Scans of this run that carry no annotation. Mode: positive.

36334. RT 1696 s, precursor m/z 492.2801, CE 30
59.0602 100
63.9032 78
63.9424 73
88.1125 90
97.0652 78
99.0430 78
113.0602 95
412.1373 71
458.4659 65

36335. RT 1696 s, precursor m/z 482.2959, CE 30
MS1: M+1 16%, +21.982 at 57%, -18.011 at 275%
62.2897 87
99.0439 93
99.5190 91
101.0596 100
116.8218 91
177.5245 91

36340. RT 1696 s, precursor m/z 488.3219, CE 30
65.6207 27
88.1120 100
98.8451 31
109.4537 25
123.0796 35
128.4622 33
195.4269 28
201.3851 30
256.4379 26
270.1042 33

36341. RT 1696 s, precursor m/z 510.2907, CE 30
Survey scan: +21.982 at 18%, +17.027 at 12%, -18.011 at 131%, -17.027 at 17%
65.1694 84
118.6093 82
126.3770 92
235.4805 96
265.0943 100
299.1533 89

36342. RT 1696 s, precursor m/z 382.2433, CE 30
119.0380 96
144.0154 87
157.1343 82
263.3266 100

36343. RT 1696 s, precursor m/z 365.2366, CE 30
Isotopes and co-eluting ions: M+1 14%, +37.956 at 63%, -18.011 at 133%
59.1608 82
63.4177 83
65.2967 96
97.8128 92
116.5876 99
131.0697 97
149.5392 96
232.5586 86
357.8113 100

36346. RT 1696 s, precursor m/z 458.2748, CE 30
54.3212 66
81.7230 68
88.1118 100
90.9895 75
97.6714 78
115.4423 65
132.7702 63
132.7902 59
189.3704 62
397.7194 74

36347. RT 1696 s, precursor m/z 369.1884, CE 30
93.2719 71
123.0412 100
123.0802 85
127.3527 77
179.5182 69
209.0785 81

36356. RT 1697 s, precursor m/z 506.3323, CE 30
74.0963 29
88.1121 100
97.0645 30
99.0438 37

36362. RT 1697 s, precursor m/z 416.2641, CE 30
59.9503 34
74.0969 34
88.1120 100
203.8043 34
316.0098 32

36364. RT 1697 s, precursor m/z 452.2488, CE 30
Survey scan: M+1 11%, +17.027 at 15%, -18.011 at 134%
50.8823 100
72.2426 85
87.3519 74
104.5188 80
130.5234 73
134.1262 69
202.1551 83
270.1678 82
332.6498 94

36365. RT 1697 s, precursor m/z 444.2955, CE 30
70.6917 46
81.3332 44
81.5488 41
88.1119 100
159.7424 47
199.1182 50
299.8549 46

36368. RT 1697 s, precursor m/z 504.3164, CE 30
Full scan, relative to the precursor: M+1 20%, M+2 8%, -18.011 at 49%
57.1557 59
88.1120 100
113.0592 74
128.3989 68

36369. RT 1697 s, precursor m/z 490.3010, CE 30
53.7464 40
57.1241 40
59.0606 51
61.8243 41
88.1121 100
194.1125 42

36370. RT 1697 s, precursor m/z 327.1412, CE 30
114.1342 100
114.3340 84
150.8511 86
278.9967 90

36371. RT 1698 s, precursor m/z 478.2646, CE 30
59.0605 95
99.0440 100
120.0616 95
167.9875 95
169.0847 94
465.7062 92

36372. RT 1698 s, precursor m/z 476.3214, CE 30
55.3396 72
74.0962 90
97.0648 83
252.0158 71
342.6093 72
450.6360 100

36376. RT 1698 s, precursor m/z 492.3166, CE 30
59.0604 100
88.1120 89
101.0598 84
113.0592 59
293.8268 59
390.7822 56
429.0827 57

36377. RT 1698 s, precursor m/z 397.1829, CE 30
64.4881 100
76.3341 81
85.4141 77
86.6731 83
90.7998 70
131.6911 89
238.9241 75
295.9460 84
372.3672 91

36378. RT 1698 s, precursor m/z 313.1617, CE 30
67.9998 90
77.0197 95
109.0649 100
131.8622 94

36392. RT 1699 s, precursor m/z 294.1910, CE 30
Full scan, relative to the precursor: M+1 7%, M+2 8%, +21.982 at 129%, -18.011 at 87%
54.4459 100
55.2946 75
59.1486 91
59.7297 74
119.2012 88

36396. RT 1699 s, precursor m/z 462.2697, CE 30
59.0602 53
88.1120 100
97.0649 65
101.0603 58
102.1275 76
157.9985 49

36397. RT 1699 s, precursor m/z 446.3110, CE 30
58.0377 22
59.0603 29
88.1121 100
99.0440 30

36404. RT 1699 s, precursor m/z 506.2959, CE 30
59.0602 71
65.0249 44
71.9642 47
88.1120 100
215.2032 48
396.0815 45

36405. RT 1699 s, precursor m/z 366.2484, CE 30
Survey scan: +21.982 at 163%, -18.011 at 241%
179.6973 100
212.4415 100

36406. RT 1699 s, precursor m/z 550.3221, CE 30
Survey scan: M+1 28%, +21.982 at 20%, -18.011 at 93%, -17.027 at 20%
74.9428 100
118.9423 75
135.0147 74
463.3686 89

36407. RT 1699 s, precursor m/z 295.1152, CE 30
70.8567 30
79.3133 33
88.6320 31
116.3519 34
123.0806 51
148.6395 36
154.6045 36
216.0718 40
228.4872 34
295.1165 100

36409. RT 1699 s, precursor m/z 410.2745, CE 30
60.8234 79
97.0644 100
104.3833 80
204.0415 81
213.4829 82

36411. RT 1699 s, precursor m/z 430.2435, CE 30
66.1769 45
84.8370 44
87.2854 53
88.1120 100
94.4013 49
97.0652 55
113.5129 62
172.6629 55

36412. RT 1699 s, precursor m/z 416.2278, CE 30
88.1121 100
113.0591 36
139.0638 29
175.1012 37
335.2556 36

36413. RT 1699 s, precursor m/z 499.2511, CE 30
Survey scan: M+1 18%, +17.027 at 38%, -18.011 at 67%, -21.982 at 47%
59.0606 90
216.1344 77
290.2384 100
447.9844 81

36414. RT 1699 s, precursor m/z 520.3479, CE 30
67.0870 43
88.1120 100
90.0441 43
219.1839 45
507.4193 50

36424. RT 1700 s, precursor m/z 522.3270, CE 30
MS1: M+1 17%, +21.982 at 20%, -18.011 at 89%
59.0605 62
69.8903 63
88.1118 59
97.0647 100
99.0439 72
113.0590 65

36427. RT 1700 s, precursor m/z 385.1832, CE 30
88.1124 60
97.0647 100
101.0773 66
123.0414 60
304.6954 56

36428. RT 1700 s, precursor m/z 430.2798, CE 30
88.1121 100
90.4565 30
110.8117 26
122.1273 28
128.6916 27
294.8520 26

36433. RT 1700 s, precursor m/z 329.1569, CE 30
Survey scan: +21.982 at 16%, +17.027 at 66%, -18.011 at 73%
60.6582 89
61.8814 77
87.0168 98
93.8722 100
101.9090 84

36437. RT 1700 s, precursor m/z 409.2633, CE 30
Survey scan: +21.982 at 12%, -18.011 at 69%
101.0593 94
172.8096 100
265.1489 88
301.1838 93

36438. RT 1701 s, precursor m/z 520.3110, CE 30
88.1120 100
91.9794 42
99.0436 44
113.0604 48
138.1103 43
497.3261 45

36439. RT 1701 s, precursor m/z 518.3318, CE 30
74.0968 50
88.1119 100
95.0855 41
99.0437 46
99.9814 47
109.1014 44
123.0805 62
128.1470 44
221.9285 43

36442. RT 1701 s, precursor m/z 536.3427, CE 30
59.0603 100
92.0079 77
99.0439 100
106.9264 78
168.9202 99
425.2460 82
492.0554 95

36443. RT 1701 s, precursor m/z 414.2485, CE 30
74.0964 86
88.1121 100
179.2042 83
267.2911 62

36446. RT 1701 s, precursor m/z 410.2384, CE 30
97.0650 100
101.0592 63
102.8766 55
107.0858 66
111.1078 55
121.1241 57
205.8628 58
255.9389 70

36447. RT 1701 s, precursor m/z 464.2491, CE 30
138.7218 100
400.6800 88

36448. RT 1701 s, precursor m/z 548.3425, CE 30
88.1120 100
115.0757 64
173.8173 61
337.6765 54
509.8244 69

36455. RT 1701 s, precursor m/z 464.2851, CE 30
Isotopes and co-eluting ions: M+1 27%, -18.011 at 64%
89.9680 68
97.0651 97
99.0441 100
102.1267 92
283.3507 69

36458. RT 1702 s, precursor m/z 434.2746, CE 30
74.0965 77
88.1120 100
320.2656 39
360.9225 38

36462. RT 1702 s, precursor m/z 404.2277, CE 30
88.1121 100
97.0649 55
101.9419 33
123.0796 35
255.0261 33

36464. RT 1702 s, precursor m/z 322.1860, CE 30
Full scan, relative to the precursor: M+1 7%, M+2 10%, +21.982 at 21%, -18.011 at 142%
58.0227 99
101.0047 68
101.9139 68
117.1231 100

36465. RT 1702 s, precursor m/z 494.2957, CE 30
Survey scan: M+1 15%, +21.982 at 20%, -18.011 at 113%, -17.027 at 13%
83.0860 71
85.0286 71
88.9589 90
95.1265 71
97.0648 100

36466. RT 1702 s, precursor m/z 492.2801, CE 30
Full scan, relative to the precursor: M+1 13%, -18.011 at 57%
72.1015 70
88.1118 100
97.0650 78
103.9849 70

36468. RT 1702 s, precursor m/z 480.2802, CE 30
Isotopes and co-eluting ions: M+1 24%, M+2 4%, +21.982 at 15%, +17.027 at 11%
59.0606 100
66.9687 96
97.0650 91
159.0192 77

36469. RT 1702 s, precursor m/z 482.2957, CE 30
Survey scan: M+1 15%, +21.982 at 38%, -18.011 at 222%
57.4030 93
75.1657 94
75.5312 100
154.0227 83
250.0918 92
426.5567 86

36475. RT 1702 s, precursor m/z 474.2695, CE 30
66.7439 34
71.7865 34
77.5791 30
88.1120 100
97.7482 33
99.5752 32
108.9251 35
114.3046 32
148.4229 30
294.6397 33

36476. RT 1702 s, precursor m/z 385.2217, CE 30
72.0634 57
97.0647 70
123.0405 70
181.8451 61
255.1216 100
269.9375 65
307.7867 72

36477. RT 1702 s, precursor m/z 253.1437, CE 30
58.0850 76
113.0592 74
115.0756 100
195.0996 80

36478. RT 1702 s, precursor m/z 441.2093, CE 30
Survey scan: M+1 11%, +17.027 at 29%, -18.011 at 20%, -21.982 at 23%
68.9526 83
69.1801 88
104.3254 81
148.1496 74
156.7359 82
176.4614 100
217.6668 92
387.6626 82

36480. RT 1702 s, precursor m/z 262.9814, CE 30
59.1736 31
92.1544 26
104.9923 100
141.5472 27
141.6958 27
170.9194 33

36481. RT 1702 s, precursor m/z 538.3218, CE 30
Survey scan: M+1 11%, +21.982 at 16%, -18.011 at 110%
123.0801 92
302.2525 100
351.7177 91
534.2497 89

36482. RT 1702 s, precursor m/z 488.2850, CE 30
76.0034 42
81.9283 40
88.1124 100
123.0810 52
206.2387 45
225.1990 43
369.1649 43

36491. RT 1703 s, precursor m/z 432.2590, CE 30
88.1117 100
95.0379 22
331.2115 24
345.6674 23

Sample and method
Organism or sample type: Caenorhabditis elegans
MS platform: Thermo Orbitrap ID-X Tribrid
Sample: method: positive mode lipidomics, C18; material: whole worms (day 1 adults); time: day 1 adult; medium: NGM plates with OP50, 51 mM NaCl; genotype: wild type; sample source: C.Elegans tissue
Dataset: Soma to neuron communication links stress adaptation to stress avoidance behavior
